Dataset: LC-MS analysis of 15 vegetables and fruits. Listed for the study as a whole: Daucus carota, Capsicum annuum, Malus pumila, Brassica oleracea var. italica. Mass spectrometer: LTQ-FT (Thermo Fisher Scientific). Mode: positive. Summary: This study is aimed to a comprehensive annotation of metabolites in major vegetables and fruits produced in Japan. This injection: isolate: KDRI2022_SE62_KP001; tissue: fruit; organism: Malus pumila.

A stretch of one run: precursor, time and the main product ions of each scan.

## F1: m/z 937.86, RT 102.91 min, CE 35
407.38 [2%], 414.28 [10%], 415.12 [5%], 417.16 [100%], 418.24 [25%], 428.49 [2%], 429.33 [5%], 430.64 [8%], 431.31 [20%], 432.06 [7%], 433.28 [8%], 434.92 [26%], 436.10 [4%], 444.82 [3%], 448.93 [8%], 449.92 [2%], 450.52 [2%], 458.24 [2%], 487.41 [3%], 608.76 [3%], 626.59 [4%], 642.67 [2%], 643.62 [5%], 665.25 [2%], 669.10 [2%], 669.99 [12%], 670.60 [2%], 685.60 [20%], 686.62 [10%], 793.96 [5%], 799.71 [2%], 811.67 [3%], 818.75 [4%]

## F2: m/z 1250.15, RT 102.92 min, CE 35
729.55 [3%], 742.89 [3%], 743.51 [12%], 981.56 [24%], 995.72 [50%], 997.78 [2%], 1013.21 [6%], 1014.23 [2%], 1233.85 [100%]

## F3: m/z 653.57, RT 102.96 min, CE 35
187.03 [11%], 190.91 [9%], 201.12 [19%], 203.09 [5%], 215.14 [22%], 218.98 [12%], 229.03 [6%], 233.05 [5%], 242.98 [8%], 247.10 [6%], 257.02 [4%], 265.35 [4%], 299.09 [6%], 299.96 [4%], 313.19 [8%], 324.12 [6%], 333.33 [8%], 341.29 [7%], 350.87 [7%], 355.43 [20%], 369.32 [18%], 370.23 [6%], 371.30 [10%], 372.69 [8%], 373.37 [5%], 383.28 [100%], 384.28 [34%], 389.06 [15%], 390.15 [5%], 399.38 [4%], 401.14 [42%], 402.25 [11%], 407.13 [11%], 419.22 [6%], 635.71 [27%], 636.65 [28%]

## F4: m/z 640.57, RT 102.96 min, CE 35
187.05 [6%], 205.01 [6%], 215.00 [5%], 249.28 [5%], 282.40 [45%], 296.18 [5%], 309.05 [5%], 314.61 [5%], 327.20 [13%], 333.56 [32%], 335.01 [10%], 335.63 [6%], 342.22 [6%], 369.28 [48%], 370.49 [9%], 371.51 [22%], 372.46 [5%], 374.24 [5%], 387.21 [14%], 388.19 [16%], 389.21 [100%], 390.30 [52%], 407.01 [65%], 407.85 [21%], 411.62 [18%], 415.01 [5%], 478.24 [5%], 523.83 [8%], 552.71 [5%], 594.76 [36%], 611.63 [5%], 612.74 [11%], 621.41 [58%], 622.58 [100%], 623.50 [9%], 640.41 [12%]

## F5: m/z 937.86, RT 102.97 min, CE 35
261.18 [4%], 284.69 [2%], 390.23 [3%], 415.15 [4%], 417.22 [100%], 429.59 [3%], 431.10 [24%], 433.33 [8%], 435.22 [5%], 449.15 [11%], 458.24 [3%], 472.07 [2%], 510.60 [5%], 625.55 [20%], 643.02 [12%], 681.44 [2%], 685.92 [2%], 860.35 [2%], 864.18 [3%], 919.92 [10%], 937.52 [9%], 938.22 [3%]

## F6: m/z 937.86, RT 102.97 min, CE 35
277.14 [7%], 289.15 [3%], 373.11 [6%], 391.09 [3%], 415.10 [5%], 417.16 [100%], 418.22 [15%], 429.38 [5%], 431.04 [32%], 431.99 [5%], 433.05 [7%], 435.37 [13%], 436.34 [5%], 449.22 [14%], 450.31 [9%], 458.37 [10%], 469.51 [3%], 584.78 [3%], 625.47 [71%], 626.54 [44%], 642.35 [8%], 643.07 [27%], 644.03 [11%], 665.77 [6%], 668.96 [11%], 670.29 [13%], 683.42 [7%], 685.43 [16%], 686.84 [9%], 750.45 [3%], 847.65 [3%], 864.27 [5%], 865.02 [6%], 875.02 [4%], 902.23 [4%], 919.89 [4%]

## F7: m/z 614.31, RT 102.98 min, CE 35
229.35 [3%], 238.80 [4%], 282.24 [34%], 283.18 [15%], 284.32 [3%], 306.27 [7%], 307.51 [29%], 328.22 [3%], 331.65 [8%], 332.54 [4%], 333.55 [3%], 335.49 [6%], 336.14 [3%], 349.31 [10%], 359.00 [6%], 367.16 [4%], 371.17 [4%], 372.32 [4%], 387.94 [4%], 428.45 [3%], 437.46 [4%], 463.35 [4%], 469.29 [3%], 504.06 [3%], 525.33 [6%], 542.14 [4%], 546.46 [4%], 550.32 [3%], 568.76 [4%], 571.49 [8%], 572.26 [22%], 578.11 [7%], 586.07 [5%], 595.64 [100%], 596.56 [37%], 597.53 [4%]

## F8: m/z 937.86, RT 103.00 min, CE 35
291.31 [7%], 373.22 [4%], 385.23 [2%], 391.32 [4%], 401.29 [3%], 417.13 [100%], 421.12 [3%], 429.29 [8%], 431.13 [43%], 434.65 [2%], 435.30 [12%], 447.19 [5%], 448.62 [8%], 458.22 [6%], 485.99 [2%], 597.96 [4%], 625.57 [45%], 642.17 [8%], 643.12 [17%], 645.71 [2%], 666.04 [8%], 669.47 [3%], 685.53 [15%], 802.03 [4%], 849.75 [3%], 863.72 [10%], 897.16 [5%], 901.87 [3%], 919.33 [4%], 937.83 [10%]

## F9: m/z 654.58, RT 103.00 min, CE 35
187.09 [12%], 190.79 [4%], 200.99 [25%], 203.11 [4%], 205.01 [10%], 215.12 [29%], 219.01 [11%], 229.07 [6%], 233.03 [6%], 243.13 [4%], 244.28 [5%], 257.12 [6%], 271.18 [7%], 313.11 [6%], 319.33 [4%], 327.28 [7%], 331.36 [5%], 332.53 [6%], 333.18 [11%], 341.23 [11%], 355.35 [23%], 369.24 [15%], 371.05 [11%], 372.41 [6%], 373.28 [7%], 383.24 [100%], 384.40 [30%], 389.24 [13%], 401.18 [30%], 402.34 [5%], 407.02 [10%], 418.91 [5%], 420.18 [4%], 591.41 [4%], 635.68 [29%], 636.60 [19%]

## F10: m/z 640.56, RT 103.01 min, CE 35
205.11 [9%], 219.16 [6%], 229.15 [6%], 281.22 [7%], 282.35 [62%], 283.31 [5%], 293.23 [5%], 303.01 [5%], 310.35 [16%], 327.83 [5%], 333.56 [14%], 334.65 [6%], 369.28 [24%], 370.36 [14%], 371.39 [22%], 372.31 [5%], 387.17 [14%], 389.25 [60%], 390.25 [46%], 391.09 [8%], 405.45 [7%], 406.79 [31%], 408.02 [21%], 429.18 [6%], 494.62 [7%], 545.40 [6%], 546.26 [6%], 558.23 [6%], 564.38 [10%], 577.65 [8%], 587.35 [6%], 594.56 [33%], 603.79 [6%], 611.57 [10%], 621.62 [54%], 622.57 [100%]

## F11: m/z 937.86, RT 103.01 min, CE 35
373.40 [17%], 390.98 [11%], 392.24 [6%], 415.50 [15%], 417.18 [100%], 418.11 [29%], 429.46 [10%], 431.02 [65%], 432.07 [13%], 433.06 [4%], 435.03 [29%], 436.22 [9%], 446.96 [9%], 448.94 [11%], 457.75 [9%], 472.21 [9%], 625.10 [20%], 625.74 [91%], 626.53 [76%], 642.50 [43%], 643.55 [32%], 644.31 [25%], 644.94 [7%], 665.30 [4%], 666.66 [10%], 669.17 [9%], 670.41 [13%], 685.76 [5%], 686.69 [11%], 728.65 [4%], 852.90 [7%], 864.21 [32%], 865.00 [5%], 918.07 [6%], 920.29 [11%], 921.16 [11%]

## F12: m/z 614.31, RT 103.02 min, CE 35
189.28 [3%], 213.35 [3%], 241.38 [3%], 282.43 [36%], 283.41 [36%], 295.49 [3%], 306.61 [4%], 307.31 [26%], 308.35 [12%], 325.45 [5%], 331.42 [14%], 332.68 [13%], 334.23 [4%], 335.43 [6%], 358.38 [3%], 371.27 [16%], 372.28 [3%], 414.44 [3%], 433.23 [3%], 460.50 [4%], 470.34 [5%], 487.70 [5%], 516.70 [3%], 537.64 [5%], 543.10 [6%], 554.38 [4%], 567.79 [5%], 571.42 [5%], 572.22 [14%], 575.86 [4%], 582.05 [5%], 584.97 [4%], 586.43 [4%], 595.67 [100%], 596.64 [27%], 597.48 [3%]

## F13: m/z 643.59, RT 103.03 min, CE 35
204.18 [6%], 219.25 [19%], 254.11 [15%], 277.09 [7%], 315.06 [8%], 321.44 [6%], 335.42 [31%], 336.51 [46%], 365.54 [22%], 371.32 [12%], 372.14 [10%], 395.60 [7%], 403.38 [5%], 405.78 [9%], 409.70 [9%], 431.42 [7%], 437.33 [8%], 440.17 [7%], 444.42 [6%], 452.40 [10%], 457.00 [14%], 458.72 [7%], 489.85 [8%], 492.44 [10%], 513.36 [8%], 532.01 [10%], 532.63 [6%], 559.35 [5%], 570.67 [13%], 590.24 [17%], 592.74 [22%], 607.51 [6%], 608.29 [15%], 610.46 [12%], 626.49 [100%], 627.50 [25%]

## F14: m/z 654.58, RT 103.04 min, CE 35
187.07 [12%], 190.92 [8%], 201.02 [23%], 205.13 [7%], 215.04 [24%], 218.99 [13%], 243.04 [7%], 299.32 [5%], 323.00 [6%], 327.29 [15%], 333.31 [13%], 334.33 [5%], 341.23 [9%], 351.28 [5%], 355.41 [23%], 356.37 [9%], 359.37 [6%], 369.31 [14%], 371.29 [14%], 373.22 [4%], 374.51 [5%], 383.31 [100%], 384.36 [42%], 389.31 [22%], 390.34 [8%], 401.32 [32%], 402.27 [8%], 403.44 [8%], 406.59 [8%], 407.51 [5%], 425.46 [5%], 443.41 [5%], 619.56 [8%], 635.74 [20%], 636.54 [27%], 637.21 [8%]

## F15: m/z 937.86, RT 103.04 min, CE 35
291.11 [3%], 373.09 [7%], 417.19 [60%], 429.39 [8%], 430.72 [12%], 431.34 [23%], 433.07 [7%], 435.07 [15%], 449.22 [9%], 487.35 [2%], 625.53 [100%], 642.60 [29%], 643.27 [8%], 666.05 [3%], 668.91 [3%], 685.68 [19%], 725.54 [2%], 763.28 [2%], 791.04 [3%], 808.61 [3%], 813.72 [2%], 847.46 [4%], 863.78 [9%], 878.98 [4%], 919.61 [4%], 920.52 [6%]

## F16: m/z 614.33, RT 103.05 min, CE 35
255.27 [7%], 263.20 [4%], 276.97 [8%], 281.35 [4%], 282.30 [35%], 283.34 [26%], 291.21 [4%], 306.50 [8%], 307.39 [19%], 309.72 [6%], 331.29 [8%], 332.43 [9%], 333.42 [8%], 346.46 [5%], 349.38 [10%], 355.37 [4%], 371.27 [5%], 372.26 [12%], 373.20 [6%], 415.36 [12%], 454.59 [6%], 498.75 [5%], 502.71 [4%], 509.78 [5%], 525.93 [7%], 567.62 [5%], 568.75 [4%], 570.74 [6%], 572.32 [8%], 576.24 [4%], 577.67 [10%], 585.71 [15%], 587.06 [4%], 595.64 [100%], 596.50 [38%], 597.36 [18%]

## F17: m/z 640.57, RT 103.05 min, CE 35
229.10 [10%], 244.98 [7%], 247.45 [15%], 249.28 [19%], 266.08 [14%], 282.41 [31%], 283.29 [16%], 303.97 [7%], 333.33 [24%], 334.53 [16%], 351.52 [15%], 369.34 [12%], 370.31 [13%], 371.35 [15%], 372.21 [10%], 373.28 [15%], 381.33 [13%], 387.45 [7%], 389.41 [17%], 390.33 [33%], 391.21 [34%], 392.37 [9%], 407.17 [9%], 408.61 [24%], 439.32 [12%], 487.24 [10%], 525.59 [8%], 547.33 [8%], 559.32 [8%], 563.18 [13%], 565.14 [16%], 594.76 [11%], 595.79 [10%], 609.20 [7%], 622.57 [44%], 623.51 [100%]

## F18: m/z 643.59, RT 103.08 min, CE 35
216.97 [15%], 227.10 [14%], 254.15 [10%], 272.26 [20%], 283.08 [12%], 301.56 [11%], 306.79 [9%], 313.47 [10%], 325.05 [8%], 335.28 [47%], 336.44 [64%], 342.32 [8%], 365.17 [7%], 369.63 [9%], 375.60 [10%], 393.50 [11%], 459.52 [11%], 490.29 [7%], 500.70 [24%], 513.72 [20%], 516.43 [16%], 518.76 [14%], 545.10 [11%], 566.14 [24%], 574.84 [9%], 584.47 [20%], 585.65 [18%], 586.47 [33%], 598.05 [13%], 598.75 [17%], 600.72 [17%], 602.56 [21%], 608.61 [18%], 626.43 [100%], 627.63 [30%], 643.83 [8%]

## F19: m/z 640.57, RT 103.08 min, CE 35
205.05 [7%], 279.19 [8%], 282.33 [32%], 283.42 [23%], 325.34 [7%], 333.37 [70%], 334.43 [13%], 335.42 [28%], 370.29 [20%], 371.24 [15%], 389.25 [13%], 390.29 [21%], 391.32 [26%], 407.41 [22%], 409.03 [17%], 439.50 [9%], 444.49 [11%], 471.33 [9%], 487.54 [9%], 513.52 [11%], 529.46 [7%], 539.59 [7%], 563.22 [15%], 565.07 [16%], 567.17 [16%], 581.68 [10%], 583.55 [13%], 587.88 [11%], 594.51 [10%], 595.79 [39%], 604.40 [8%], 607.73 [7%], 612.50 [8%], 621.99 [16%], 622.82 [17%], 623.47 [100%]

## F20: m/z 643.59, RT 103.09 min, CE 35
307.17 [5%], 309.17 [7%], 321.00 [9%], 335.51 [7%], 336.46 [5%], 337.49 [6%], 338.48 [6%], 365.09 [5%], 373.49 [5%], 403.49 [7%], 406.76 [5%], 445.61 [7%], 469.46 [6%], 471.41 [7%], 477.59 [4%], 493.37 [6%], 498.54 [5%], 506.02 [4%], 511.50 [10%], 531.43 [14%], 533.62 [14%], 550.56 [6%], 571.28 [15%], 574.81 [6%], 581.79 [5%], 587.42 [11%], 591.65 [11%], 599.44 [13%], 603.59 [8%], 609.46 [11%], 610.13 [11%], 617.48 [10%], 625.47 [12%], 627.33 [100%], 627.96 [20%], 628.94 [9%]

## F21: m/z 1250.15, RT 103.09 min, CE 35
729.40 [5%], 743.50 [14%], 937.84 [8%], 981.59 [28%], 995.67 [59%], 1013.16 [8%], 1013.94 [4%], 1233.83 [100%]

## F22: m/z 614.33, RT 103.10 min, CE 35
198.01 [3%], 254.32 [3%], 282.42 [24%], 283.39 [17%], 301.38 [5%], 307.49 [13%], 308.41 [3%], 311.38 [7%], 331.39 [8%], 332.15 [2%], 341.33 [4%], 344.25 [3%], 359.50 [2%], 367.45 [6%], 371.25 [6%], 372.27 [8%], 373.18 [4%], 417.51 [3%], 457.68 [2%], 467.43 [2%], 470.50 [2%], 483.67 [2%], 523.21 [4%], 552.94 [4%], 555.04 [3%], 555.69 [2%], 557.73 [2%], 560.78 [3%], 568.19 [2%], 569.59 [4%], 572.30 [12%], 577.33 [3%], 585.70 [8%], 595.69 [100%], 596.60 [33%], 597.66 [4%]

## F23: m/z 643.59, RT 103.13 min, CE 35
225.05 [8%], 254.17 [17%], 299.93 [7%], 310.60 [6%], 327.87 [12%], 335.60 [37%], 336.45 [48%], 337.36 [11%], 343.02 [8%], 365.41 [6%], 369.56 [6%], 373.03 [10%], 394.06 [6%], 427.25 [6%], 434.74 [6%], 454.27 [6%], 480.86 [13%], 493.07 [13%], 514.48 [18%], 532.54 [11%], 547.58 [6%], 558.94 [7%], 575.26 [8%], 577.28 [7%], 580.49 [7%], 584.41 [6%], 590.64 [8%], 602.48 [19%], 608.60 [40%], 609.45 [5%], 610.69 [10%], 616.50 [17%], 624.46 [13%], 625.54 [15%], 626.53 [100%], 627.45 [9%]

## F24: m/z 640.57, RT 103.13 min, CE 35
191.34 [8%], 244.00 [13%], 249.99 [9%], 267.28 [13%], 282.21 [20%], 283.27 [35%], 312.29 [8%], 333.45 [69%], 334.43 [14%], 335.50 [16%], 345.28 [8%], 365.35 [10%], 369.30 [12%], 371.35 [26%], 373.36 [9%], 387.37 [9%], 389.24 [8%], 390.23 [20%], 391.34 [42%], 406.80 [25%], 408.11 [23%], 409.07 [23%], 443.20 [8%], 458.82 [8%], 523.41 [11%], 526.62 [9%], 563.81 [8%], 574.47 [11%], 581.54 [13%], 595.18 [31%], 595.82 [26%], 598.04 [9%], 605.43 [11%], 622.36 [33%], 623.38 [100%], 624.68 [13%]

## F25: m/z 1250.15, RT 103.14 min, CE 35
482.30 [10%], 491.38 [12%], 496.15 [3%], 629.54 [8%], 729.44 [41%], 743.45 [17%], 759.74 [4%], 770.64 [8%], 784.30 [4%], 837.68 [3%], 937.79 [57%], 979.95 [9%], 981.70 [94%], 995.76 [100%], 997.05 [11%], 998.81 [14%], 1014.61 [5%], 1035.09 [11%], 1035.90 [7%], 1135.89 [7%], 1165.86 [2%], 1190.28 [3%], 1221.41 [3%], 1231.45 [5%], 1232.85 [4%], 1233.91 [70%], 1234.89 [8%], 1250.30 [30%]

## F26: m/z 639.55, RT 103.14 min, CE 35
187.06 [3%], 203.21 [2%], 205.07 [7%], 229.00 [3%], 243.32 [3%], 253.04 [5%], 283.35 [5%], 287.13 [3%], 301.01 [3%], 303.28 [2%], 305.06 [2%], 309.26 [3%], 327.12 [4%], 336.92 [3%], 348.43 [2%], 369.35 [15%], 371.16 [22%], 373.15 [5%], 387.07 [11%], 388.59 [12%], 389.35 [62%], 406.93 [45%], 412.16 [2%], 430.11 [5%], 485.55 [6%], 487.35 [3%], 493.55 [3%], 509.35 [3%], 563.48 [9%], 565.31 [2%], 579.48 [2%], 603.61 [3%], 611.49 [6%], 621.49 [100%]

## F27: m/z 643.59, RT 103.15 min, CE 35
208.91 [5%], 224.85 [5%], 259.05 [6%], 265.06 [8%], 267.12 [12%], 325.41 [5%], 335.63 [10%], 363.93 [5%], 419.16 [7%], 445.59 [6%], 463.50 [13%], 473.75 [7%], 477.46 [8%], 499.47 [4%], 505.60 [8%], 513.44 [23%], 520.49 [5%], 531.47 [10%], 541.55 [5%], 557.49 [7%], 560.38 [7%], 561.59 [4%], 566.04 [6%], 582.07 [8%], 585.59 [12%], 587.44 [14%], 591.38 [6%], 593.47 [5%], 598.99 [5%], 599.67 [18%], 601.32 [10%], 609.57 [10%], 618.97 [5%], 626.40 [7%], 627.54 [100%], 628.53 [6%]

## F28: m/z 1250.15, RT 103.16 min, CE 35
361.26 [2%], 365.31 [5%], 419.35 [3%], 473.34 [4%], 532.47 [5%], 729.55 [9%], 743.47 [15%], 759.56 [9%], 761.44 [4%], 856.77 [6%], 918.79 [3%], 920.18 [7%], 937.71 [26%], 938.37 [6%], 981.54 [14%], 995.70 [40%], 998.30 [4%], 999.26 [8%], 1013.63 [20%], 1022.00 [4%], 1027.84 [3%], 1034.66 [7%], 1039.79 [5%], 1071.38 [2%], 1081.35 [7%], 1188.84 [2%], 1195.52 [8%], 1232.11 [13%], 1233.86 [100%], 1250.04 [26%]

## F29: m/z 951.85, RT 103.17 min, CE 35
402.25 [3%], 409.00 [3%], 430.97 [18%], 432.17 [3%], 447.21 [6%], 448.92 [4%], 451.40 [5%], 485.39 [6%], 489.12 [3%], 517.17 [3%], 520.92 [4%], 671.33 [2%], 679.42 [3%], 697.25 [12%], 697.85 [8%], 700.07 [4%], 701.47 [18%], 712.68 [10%], 765.00 [3%], 782.65 [13%], 888.02 [8%], 907.07 [5%], 921.67 [5%], 924.69 [6%], 933.14 [9%], 935.36 [76%], 936.05 [100%], 951.83 [20%]

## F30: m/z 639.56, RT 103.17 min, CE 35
186.93 [5%], 188.90 [4%], 191.00 [5%], 201.00 [3%], 202.86 [3%], 204.88 [10%], 215.12 [3%], 249.41 [3%], 253.12 [3%], 257.19 [4%], 311.22 [4%], 327.40 [7%], 329.15 [3%], 331.42 [3%], 341.39 [4%], 344.24 [3%], 359.17 [5%], 368.61 [3%], 369.33 [23%], 371.32 [24%], 387.03 [8%], 389.26 [67%], 390.49 [5%], 406.43 [18%], 407.15 [21%], 429.68 [8%], 449.44 [3%], 463.50 [3%], 493.28 [6%], 501.10 [3%], 509.81 [3%], 563.15 [9%], 583.54 [3%], 603.83 [3%], 611.78 [8%], 621.47 [100%]

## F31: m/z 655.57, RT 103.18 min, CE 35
189.16 [5%], 190.96 [9%], 201.02 [22%], 202.05 [14%], 203.08 [8%], 205.10 [7%], 215.05 [18%], 219.08 [6%], 220.07 [7%], 233.04 [8%], 234.96 [5%], 313.21 [7%], 328.37 [6%], 329.15 [6%], 335.29 [6%], 351.19 [7%], 352.24 [5%], 355.31 [7%], 356.45 [9%], 369.55 [8%], 370.36 [9%], 371.44 [17%], 372.42 [7%], 374.53 [5%], 383.34 [61%], 384.40 [100%], 385.31 [35%], 389.26 [13%], 390.35 [13%], 401.22 [17%], 402.25 [34%], 403.33 [8%], 407.93 [15%], 439.37 [5%], 636.64 [17%], 637.60 [43%]

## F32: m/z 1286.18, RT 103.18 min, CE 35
615.04 [5%], 673.28 [9%], 697.46 [18%], 809.58 [19%], 819.68 [50%], 845.66 [13%], 950.27 [12%], 953.79 [14%], 995.86 [6%], 1032.06 [34%], 1034.47 [49%], 1042.21 [10%], 1102.56 [11%], 1113.01 [18%], 1142.53 [9%], 1212.88 [15%], 1225.08 [14%], 1226.65 [8%], 1241.22 [17%], 1242.32 [12%], 1253.16 [37%], 1268.33 [100%], 1269.02 [83%], 1271.54 [18%], 1286.13 [22%]

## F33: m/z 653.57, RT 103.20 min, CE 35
187.12 [5%], 189.08 [5%], 190.99 [6%], 201.01 [25%], 203.03 [4%], 204.96 [7%], 215.07 [13%], 219.08 [11%], 229.00 [10%], 233.16 [7%], 243.06 [5%], 247.11 [4%], 257.21 [5%], 271.10 [8%], 285.21 [5%], 289.02 [4%], 313.18 [4%], 319.31 [8%], 331.18 [5%], 333.15 [16%], 341.27 [12%], 350.86 [13%], 355.36 [17%], 369.37 [15%], 371.26 [8%], 373.35 [9%], 383.33 [100%], 389.15 [25%], 401.14 [37%], 406.59 [6%], 439.44 [6%], 597.37 [5%], 599.68 [5%], 617.40 [7%], 634.86 [52%], 635.78 [54%]

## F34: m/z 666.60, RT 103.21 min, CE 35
249.29 [9%], 282.81 [8%], 291.39 [6%], 310.51 [13%], 371.49 [7%], 385.87 [8%], 389.32 [8%], 391.10 [9%], 401.98 [20%], 403.12 [11%], 406.53 [6%], 407.85 [10%], 417.33 [10%], 418.48 [10%], 438.62 [12%], 485.55 [6%], 507.08 [7%], 556.16 [9%], 569.75 [13%], 587.31 [20%], 590.64 [9%], 596.70 [8%], 599.56 [6%], 605.11 [8%], 610.33 [11%], 612.31 [9%], 613.73 [10%], 619.46 [6%], 622.90 [7%], 625.51 [24%], 626.43 [48%], 632.47 [24%], 643.58 [33%], 644.33 [22%], 650.03 [80%], 650.77 [100%]

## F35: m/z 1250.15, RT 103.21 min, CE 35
729.35 [3%], 742.96 [2%], 743.57 [16%], 981.62 [23%], 995.67 [55%], 997.76 [3%], 998.95 [2%], 1013.31 [6%], 1233.88 [100%]

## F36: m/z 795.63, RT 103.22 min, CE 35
249.13 [5%], 253.17 [5%], 259.15 [5%], 263.17 [5%], 273.15 [5%], 277.18 [4%], 313.27 [4%], 317.27 [6%], 321.24 [4%], 327.20 [7%], 333.48 [5%], 341.14 [5%], 353.42 [4%], 387.30 [30%], 395.56 [4%], 405.46 [22%], 415.29 [7%], 423.16 [7%], 433.35 [7%], 437.40 [12%], 447.35 [99%], 463.56 [26%], 465.38 [45%], 495.52 [4%], 503.43 [21%], 517.67 [3%], 531.42 [7%], 543.42 [9%], 713.50 [4%], 717.53 [22%], 735.34 [5%], 737.25 [5%], 745.74 [9%], 751.68 [4%], 776.93 [34%], 777.60 [100%]

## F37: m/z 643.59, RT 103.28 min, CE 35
195.21 [5%], 235.18 [4%], 253.03 [4%], 266.04 [3%], 271.05 [4%], 308.59 [6%], 311.30 [3%], 321.37 [4%], 328.95 [5%], 335.40 [100%], 336.33 [34%], 339.33 [4%], 349.40 [3%], 362.40 [3%], 372.26 [4%], 391.34 [3%], 513.22 [3%], 515.03 [6%], 522.87 [3%], 535.15 [3%], 542.78 [3%], 545.28 [3%], 555.28 [6%], 567.21 [6%], 569.39 [7%], 580.59 [3%], 583.52 [8%], 585.49 [4%], 597.38 [5%], 601.69 [8%], 607.68 [6%], 611.67 [4%], 615.87 [6%], 625.66 [83%], 626.60 [5%], 643.59 [5%]

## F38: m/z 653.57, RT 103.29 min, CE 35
187.02 [7%], 190.95 [5%], 201.06 [25%], 203.02 [5%], 205.09 [4%], 215.07 [20%], 219.03 [21%], 228.97 [7%], 232.91 [4%], 245.29 [6%], 247.11 [4%], 257.37 [12%], 265.28 [5%], 289.16 [4%], 313.19 [10%], 323.03 [11%], 327.32 [8%], 331.54 [4%], 333.03 [11%], 341.23 [13%], 351.04 [8%], 355.42 [20%], 369.33 [13%], 371.33 [15%], 373.28 [7%], 383.35 [100%], 389.37 [14%], 401.31 [20%], 406.92 [9%], 439.39 [6%], 443.55 [5%], 453.45 [4%], 585.42 [5%], 634.67 [31%], 635.63 [62%], 636.62 [4%]

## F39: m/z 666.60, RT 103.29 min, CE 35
267.32 [6%], 311.40 [7%], 331.06 [11%], 346.39 [9%], 348.18 [7%], 369.25 [7%], 372.51 [7%], 380.59 [12%], 389.37 [9%], 390.31 [9%], 403.42 [10%], 406.56 [25%], 407.94 [17%], 416.19 [14%], 448.28 [6%], 478.35 [8%], 487.81 [7%], 492.14 [7%], 498.96 [9%], 541.47 [6%], 556.50 [6%], 565.61 [7%], 577.42 [7%], 580.25 [18%], 595.41 [8%], 602.85 [9%], 611.54 [9%], 615.33 [5%], 622.64 [49%], 623.56 [8%], 625.25 [17%], 626.60 [47%], 642.86 [13%], 643.89 [36%], 649.88 [42%], 650.65 [100%]

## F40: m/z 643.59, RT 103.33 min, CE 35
191.14 [5%], 202.08 [5%], 315.47 [5%], 335.48 [99%], 336.58 [32%], 345.33 [8%], 347.19 [5%], 372.39 [6%], 378.80 [13%], 392.30 [5%], 393.40 [5%], 462.44 [6%], 487.36 [6%], 491.27 [7%], 509.54 [9%], 511.23 [8%], 515.61 [9%], 517.42 [7%], 529.38 [8%], 543.68 [5%], 545.77 [5%], 555.59 [8%], 557.46 [10%], 562.17 [7%], 565.13 [5%], 585.66 [8%], 593.87 [6%], 597.33 [13%], 598.84 [7%], 607.01 [14%], 607.69 [7%], 615.62 [5%], 624.52 [16%], 625.47 [100%], 626.68 [8%], 643.57 [11%]
